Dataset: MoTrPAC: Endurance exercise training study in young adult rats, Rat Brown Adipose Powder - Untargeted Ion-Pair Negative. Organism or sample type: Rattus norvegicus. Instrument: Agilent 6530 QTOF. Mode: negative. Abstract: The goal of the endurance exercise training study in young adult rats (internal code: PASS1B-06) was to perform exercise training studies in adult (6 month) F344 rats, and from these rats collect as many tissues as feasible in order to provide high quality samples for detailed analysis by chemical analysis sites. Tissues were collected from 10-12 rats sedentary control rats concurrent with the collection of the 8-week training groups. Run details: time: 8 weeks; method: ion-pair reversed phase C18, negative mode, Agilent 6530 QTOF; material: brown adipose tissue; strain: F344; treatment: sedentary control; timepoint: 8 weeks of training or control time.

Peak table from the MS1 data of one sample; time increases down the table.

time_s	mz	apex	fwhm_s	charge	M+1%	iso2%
414	348.056	3.7e3	4	-	-	-
414	999.923	3.7e3	5	-	-	-
414	158.845	2.6e3	4	-	-	-
414	1019.081	2.5e3	6	-	-	-
414	162.841	2.5e3	4	-	-	-
414	445.008	2.4e3	16	-	-	-
415	350.978	1.1e4	19	-	-	-
415	338.032	8.9e3	6	-	-	-
415	847.067	5.8e3	8	1	44	-
415	473.101	5.6e3	6	-	-	-
415	382.052	4.6e3	12	-	-	-
415	100.933	4.4e3	6	-	-	-
415	198.918	4.4e3	13	-	-	-
415	335.013	4.4e3	19	-	-	-
415	176.936	3.8e3	9	-	-	-
415	404.043	2.9e3	6	-	-	-
415	730.114	2.8e3	6	1	51	-
415	236.970	2.7e3	6	-	-	-
415	129.020	2.4e3	7	-	-	-
416	360.014	1.2e4	6	-	-	-
416	301.967	7.1e3	11	-	-	-
416	191.020	7.0e3	7	-	-	-
416	265.943	3.5e3	8	-	-	-
416	355.026	3.4e3	5	-	-	-
416	869.049	3.3e3	8	1	44	-
416	358.045	3.2e3	6	-	-	-
416	79.958	3.0e3	4	-	-	-
416	467.073	2.8e3	7	-	-	-
416	426.029	2.8e3	16	-	-	-
416	554.007	2.5e3	5	-	-	-
416	590.055	2.3e3	5	-	-	-
417	274.992	6.3e3	19	-	-	-
417	494.044	4.2e3	12	1	26	-
417	248.021	3.8e3	5	-	-	-
417	388.937	2.8e3	13	-	-	-
417	390.932	2.8e3	16	-	-	-
417	406.007	2.7e3	6	-	-	-
417	1087.020	2.5e3	7	-	-	-
418	366.026	9.1e3	8	-	-	-
418	432.980	6.0e3	18	-	-	-
